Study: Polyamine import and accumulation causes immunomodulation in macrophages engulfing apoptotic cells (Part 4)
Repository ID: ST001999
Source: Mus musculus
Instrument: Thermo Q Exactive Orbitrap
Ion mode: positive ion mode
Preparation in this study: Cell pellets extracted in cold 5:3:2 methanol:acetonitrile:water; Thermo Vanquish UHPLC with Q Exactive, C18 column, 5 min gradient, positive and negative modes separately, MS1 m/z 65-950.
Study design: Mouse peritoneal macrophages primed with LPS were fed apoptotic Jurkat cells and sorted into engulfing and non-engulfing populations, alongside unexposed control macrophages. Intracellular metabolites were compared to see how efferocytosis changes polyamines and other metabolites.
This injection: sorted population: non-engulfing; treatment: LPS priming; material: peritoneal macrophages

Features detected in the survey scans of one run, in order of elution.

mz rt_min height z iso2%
85.051 1.61 5.1e4 - -
102.038 1.61 4.9e4 - -
188.128 1.61 4.6e4 - -
213.112 1.61 4.0e4 - -
359.043 1.61 3.8e4 - -
99.045 1.62 2.7e5 - -
113.060 1.62 2.5e5 - -
393.001 1.62 1.1e5 - -
104.046 1.62 4.7e4 - -
211.131 1.62 4.6e4 - -
113.024 1.62 3.7e4 - -
140.107 1.62 3.4e4 - -
112.040 1.62 1.1e5 - -
369.024 1.62 9.2e4 - -
153.127 1.62 5.2e4 - -
187.132 1.62 3.8e4 - -
101.060 1.63 1.8e5 - -
137.060 1.63 7.1e4 - -
224.127 1.64 7.5e5 1 -
141.054 1.64 4.3e4 - -
121.101 1.64 4.3e4 - -
85.060 1.64 3.8e4 - -
371.019 1.64 7.6e5 1 7
139.982 1.64 2.2e5 - -
156.966 1.64 8.6e4 - -
104.054 1.64 4.6e4 - -
428.035 1.64 3.7e4 - -
83.058 1.65 1.9e5 - -
86.097 1.65 4.7e5 - -
156.065 1.65 5.2e4 - -
108.518 1.66 2.7e5 - -
175.012 1.66 8.9e4 - -
370.023 1.66 8.0e4 - -
186.956 1.66 4.3e5 - -
126.066 1.66 1.4e5 - -
388.046 1.66 8.6e4 - -
204.966 1.66 6.6e4 - -
194.979 1.66 5.9e4 - -
130.977 1.66 4.0e4 - -
139.098 1.67 5.4e4 - -
131.090 1.67 4.2e4 - -
227.163 1.67 4.2e4 - -
75.045 1.68 3.3e5 - -
156.138 1.68 3.0e5 - -
89.071 1.68 2.1e5 - -
210.112 1.68 1.6e5 - -
109.516 1.68 8.7e4 - -
99.513 1.68 1.4e6 - -
206.138 1.68 1.2e5 - -
163.965 1.68 1.1e5 - -
140.962 1.68 8.8e4 - -
138.102 1.68 8.2e4 - -
247.166 1.69 5.4e5 - -
100.510 1.69 5.2e5 - -
235.000 1.69 3.6e5 - -
133.975 1.69 3.0e5 - -
161.969 1.69 2.6e5 - -
222.112 1.69 2.4e5 - -
165.113 1.69 2.3e5 - -
116.972 1.69 1.3e5 - -
135.970 1.69 1.2e5 - -
196.154 1.69 8.5e4 - -
174.149 1.69 7.9e4 - -
238.143 1.69 6.3e4 - -
118.967 1.69 5.3e4 - -
178.122 1.69 1.3e6 - -
208.133 1.69 6.0e5 - -
110.522 1.69 2.6e5 - -
166.097 1.69 2.6e5 - -
69.071 1.69 4.9e4 - -
236.127 1.70 2.0e5 - -
100.014 1.70 8.2e4 - -
195.122 1.70 1.3e6 - -
240.180 1.70 5.7e5 - -
200.972 1.70 5.2e5 - -
208.190 1.70 3.5e5 - -
276.026 1.70 2.2e5 - -
217.104 1.70 2.0e5 - -
142.086 1.70 1.9e5 - -
122.097 1.70 1.7e5 - -
142.991 1.70 1.6e5 - -
252.972 1.70 1.4e5 - -
149.082 1.70 1.3e5 - -
145.954 1.70 8.7e4 - -
101.509 1.70 8.5e4 - -
172.985 1.70 7.7e4 - -
217.154 1.70 7.6e4 - -
254.968 1.70 7.5e4 - -
137.071 1.70 7.4e4 - -
178.949 1.70 7.1e4 - -
162.102 1.70 6.6e4 - -
154.086 1.70 5.4e4 - -
252.159 1.70 5.2e4 - -
239.148 1.71 1.4e6 - -
256.175 1.71 7.2e5 - -
284.206 1.71 5.6e5 - -
123.092 1.71 3.1e5 - -
340.464 1.71 1.4e5 - -
126.077 1.71 5.9e4 - -
153.138 1.71 1.3e6 1 -
184.122 1.71 2.4e5 - -
119.957 1.71 5.7e4 - -
151.086 1.71 5.5e4 - -
115.964 1.72 1.1e6 - -
205.097 1.72 1.1e6 - -
125.082 1.72 8.8e5 - -
283.174 1.72 7.3e5 - -
144.138 1.72 6.8e5 - -
125.071 1.72 5.7e5 - -
188.070 1.72 5.4e5 - -
117.960 1.72 4.3e5 - -
328.232 1.72 4.2e5 - -
140.996 1.72 4.0e5 - -
112.520 1.72 3.4e5 - -
126.972 1.72 3.3e5 - -
136.112 1.72 2.3e5 - -
143.959 1.72 2.1e5 - -
227.982 1.72 1.7e5 - -
152.082 1.72 1.6e5 - -
222.148 1.72 1.3e5 - -
130.065 1.72 1.1e5 - -
163.098 1.72 8.3e4 - -
108.081 1.72 8.0e4 - -
125.972 1.72 8.0e4 - -
150.103 1.72 6.7e4 - -
232.154 1.72 6.1e4 - -
199.987 1.73 9.3e5 - -
174.957 1.73 4.2e5 - -
150.128 1.73 4.1e5 - -
94.046 1.73 3.4e5 - -
115.076 1.73 2.3e5 - -
104.031 1.73 2.0e5 - -
176.952 1.73 1.7e5 - -
154.967 1.73 1.5e5 - -
231.170 1.73 1.0e5 - -
137.107 1.73 9.4e4 - -
197.992 1.73 9.1e4 - -
117.091 1.73 9.0e4 - -
136.087 1.73 8.9e4 - -
125.964 1.73 8.8e4 - -
144.081 1.73 8.7e4 - -
216.123 1.73 7.7e4 - -
167.093 1.73 6.7e4 - -
135.102 1.73 1.4e6 - -
180.159 1.73 2.9e5 - -
98.014 1.73 2.8e5 - -
89.060 1.73 2.2e5 - -
99.081 1.73 1.1e5 - -
248.185 1.73 1.1e5 - -
152.128 1.73 9.0e4 - -
388.253 1.74 1.2e6 - -
648.508 1.74 1.2e6 - -
648.342 1.74 1.0e6 3 -
778.009 1.74 9.5e5 - -
778.208 1.74 8.1e5 - -
158.096 1.74 7.7e5 - -
777.808 1.74 7.5e5 - -
432.279 1.74 7.3e5 - -
648.842 1.74 6.5e5 - -
778.409 1.74 5.5e5 - -
648.175 1.74 4.0e5 - -
174.112 1.74 3.6e5 - -
778.610 1.74 3.4e5 - -
227.175 1.74 2.9e5 - -
216.138 1.74 2.8e5 - -
605.820 1.74 2.2e5 - -
972.761 1.74 1.9e5 - -
605.987 1.74 1.5e5 - -
143.107 1.74 1.3e5 - -
177.087 1.74 1.2e5 - -
111.067 1.74 1.1e5 - -
223.117 1.74 1.0e5 - -
268.175 1.74 9.0e4 - -
186.112 1.74 6.4e4 - -
119.086 1.74 5.3e4 - -
156.102 1.74 2.6e5 - -
160.133 1.74 2.3e5 - -
240.143 1.74 1.3e5 - -
520.331 1.75 1.7e5 - -
564.358 1.75 1.1e5 - -
184.485 1.75 8.8e4 - -
141.091 1.76 2.6e5 - -
80.949 1.76 1.8e5 - -
120.026 1.76 1.1e5 - -
124.076 1.76 9.1e4 - -
158.117 1.76 5.5e5 - -
193.143 1.76 2.7e5 - -
181.122 1.76 2.1e5 - -
215.125 1.76 2.1e5 - -
97.065 1.76 1.5e5 - -
203.175 1.76 1.2e5 - -
95.086 1.76 1.1e5 - -
379.248 1.76 1.0e5 - -
92.504 1.76 8.6e4 - -
210.110 1.77 7.9e5 - -
123.081 1.77 7.8e5 - -
142.123 1.77 5.8e5 - -
215.978 1.77 4.7e5 - -
110.522 1.77 4.0e5 - -
239.125 1.77 3.1e5 - -
